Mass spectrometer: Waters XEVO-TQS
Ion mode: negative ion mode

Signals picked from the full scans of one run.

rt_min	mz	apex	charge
5.89	210.497	7.7e6	-
5.89	211.457	4.3e6	-
5.89	211.649	3.7e6	-
5.93	211.009	1.8e7	-
5.93	211.073	1.6e7	-
5.93	210.881	1.5e7	-
5.93	210.945	1.5e7	-
5.93	210.753	1.4e7	-
5.93	211.265	1.3e7	-
5.93	210.817	1.2e7	-
5.93	211.201	1.2e7	-
5.93	210.689	1.1e7	-
5.93	210.625	1.1e7	-
5.93	216.578	9.4e6	-
5.93	211.393	6.2e6	-
5.93	211.713	4.8e6	-
5.93	210.433	4.8e6	-
5.93	211.585	4.7e6	-
5.93	211.521	3.9e6	-
5.93	211.841	3.8e6	-
5.93	211.905	3.3e6	-
5.93	116.961	3.2e6	-
5.93	198.013	3.2e6	-
5.93	232.903	3.1e6	-
5.93	212.033	3.1e6	-
5.93	212.161	2.9e6	-
5.93	233.160	2.5e6	-
5.97	211.969	3.5e6	-
5.97	211.777	3.1e6	-
5.97	212.097	2.9e6	-
5.97	232.967	2.8e6	-
5.97	232.775	2.4e6	-
6.02	120.610	4.8e6	-
6.15	115.040	2.6e6	-
6.24	216.450	5.9e6	-
6.59	450.686	2.9e6	-
6.59	117.025	2.6e6	-
6.72	282.966	5.6e6	-
6.90	114.976	3.1e6	-
6.98	115.104	3.3e6	-
7.16	119.073	2.7e6	-
7.51	116.833	2.5e6	-
7.51	165.426	2.4e6	-
7.86	172.532	3.5e6	-
7.86	116.897	2.7e6	-
7.95	96.857	2.9e7	-
7.95	96.793	2.2e7	-
7.95	97.049	2.1e7	-
7.95	96.921	2.1e7	-
7.95	96.985	2.0e7	-
7.95	97.177	2.0e7	-
7.95	96.665	1.9e7	-
7.95	211.137	9.8e6	-
7.95	210.945	7.3e6	-
7.95	211.009	6.4e6	-
7.95	210.753	5.9e6	-
7.95	174.709	4.6e6	-
7.95	174.773	4.4e6	-
7.95	211.329	4.3e6	-
7.95	175.093	3.9e6	-
7.95	210.561	3.8e6	-
7.95	174.965	3.5e6	-
7.95	233.031	3.3e6	-
7.95	174.517	3.2e6	-
7.95	264.849	3.0e6	-
7.95	240.842	2.9e6	-
7.95	265.169	2.9e6	-
7.95	240.778	2.8e6	-
7.95	232.647	2.7e6	-
7.95	117.089	2.6e6	-
7.95	240.906	2.4e6	-
7.95	288.792	2.4e6	-
7.99	210.881	8.5e6	-
7.99	211.265	7.1e6	-
7.99	194.876	7.0e6	-
7.99	210.817	6.9e6	-
7.99	211.201	6.8e6	-
7.99	195.004	6.8e6	-
7.99	194.940	6.5e6	-
7.99	194.748	6.5e6	-
7.99	210.689	6.2e6	-
7.99	174.901	6.2e6	-
7.99	211.073	5.9e6	-
7.99	194.812	5.8e6	-
7.99	175.029	5.7e6	-
7.99	175.157	5.6e6	-
7.99	189.882	5.3e6	-
7.99	194.555	5.2e6	-
7.99	195.132	5.0e6	-
7.99	194.684	4.9e6	-
7.99	210.625	4.9e6	-
7.99	194.619	4.7e6	-
7.99	174.837	4.5e6	-
7.99	194.491	4.2e6	-
7.99	174.645	4.0e6	-
7.99	175.221	3.9e6	-
7.99	210.497	3.7e6	-
7.99	232.711	3.6e6	-
7.99	194.427	3.6e6	-
7.99	195.196	3.5e6	-
7.99	264.785	3.1e6	-
7.99	195.260	2.8e6	-
7.99	195.708	2.8e6	-
7.99	264.721	2.7e6	-
7.99	240.970	2.4e6	-
8.04	195.068	6.6e6	-
8.04	117.153	2.5e6	-
8.08	173.172	3.9e6	-
8.08	133.030	3.2e6	-
8.08	133.094	2.5e6	-
8.08	132.838	2.4e6	-
8.12	132.966	2.7e6	-
8.21	232.583	3.1e6	-
8.26	196.988	3.4e6	-
8.26	172.468	3.3e6	-
8.26	116.640	2.7e6	-
8.34	155.054	3.4e6	-
8.34	196.476	2.5e6	-
8.39	172.916	5.4e6	-
8.39	233.224	2.9e6	-
8.43	173.108	5.6e6	-
8.43	172.852	5.2e6	-
8.43	172.596	4.6e6	-
8.43	208.896	3.1e6	-
8.43	292.889	2.4e6	-
8.48	127.909	2.4e6	-
8.52	196.924	4.2e6	-
8.52	196.860	3.7e6	-
8.52	209.024	2.6e6	-
8.52	208.832	2.4e6	-
8.61	172.660	5.3e6	-
8.74	172.980	5.2e6	-
8.74	154.670	4.1e6	-
8.74	232.903	3.3e6	-
8.78	190.714	3.2e6	-
8.78	208.640	2.6e6	-
8.83	232.839	3.1e6	-
8.83	114.720	2.6e6	-
8.87	172.724	4.7e6	-
8.92	154.798	3.5e6	-
8.92	197.116	2.6e6	-
8.92	154.606	2.5e6	-
8.96	286.487	2.6e6	-
8.96	232.519	2.4e6	-
8.96	233.160	2.4e6	-
9.00	172.788	4.8e6	-
9.00	233.096	4.1e6	-
9.00	287.127	2.8e6	-
9.05	232.455	3.2e6	-
9.09	173.044	5.2e6	-
9.09	154.990	3.4e6	-
9.09	232.967	3.2e6	-
9.09	116.961	3.2e6	-
9.09	196.668	2.5e6	-
9.14	154.926	3.8e6	-
9.14	154.734	3.0e6	-
9.14	172.404	2.6e6	-
9.14	196.796	2.5e6	-
9.14	196.732	2.4e6	-
9.18	195.132	3.5e6	-
9.22	173.236	3.9e6	-
9.22	286.807	2.9e6	-
9.22	173.300	2.6e6	-
9.22	155.182	2.4e6	-
9.35	232.775	4.0e6	-
9.40	286.743	2.8e6	-
9.53	155.118	3.1e6	-
9.53	196.604	3.0e6	-
9.71	114.976	2.6e6	-
10.06	283.926	2.5e6	-
10.41	114.848	2.4e6	-
10.45	632.412	2.6e6	-
10.50	178.422	2.6e6	-
10.58	451.646	4.1e6	-
10.58	449.597	3.7e6	-
10.58	293.273	2.9e6	-
10.58	179.767	2.9e6	-
10.58	284.310	2.8e6	-
10.67	451.966	3.5e6	-
10.67	576.660	3.2e6	-
10.72	399.283	2.5e6	-
10.80	632.284	2.4e6	-
10.85	452.094	2.9e6	-
10.89	479.491	4.6e6	-
10.94	451.902	2.7e6	-
10.94	424.952	2.6e6	-
10.94	452.222	2.4e6	-
10.98	479.427	3.9e6	-
10.98	180.151	3.5e6	-
10.98	425.016	2.5e6	-
11.02	451.326	4.9e6	-
11.02	180.023	2.7e6	-
11.02	576.084	2.6e6	-
11.07	450.430	1.3e7	-
11.07	632.156	2.9e6	-
11.07	420.599	2.8e6	-
11.11	265.105	4.5e6	-
11.11	479.235	4.1e6	-
11.11	422.072	2.6e6	-
11.11	576.532	2.4e6	-
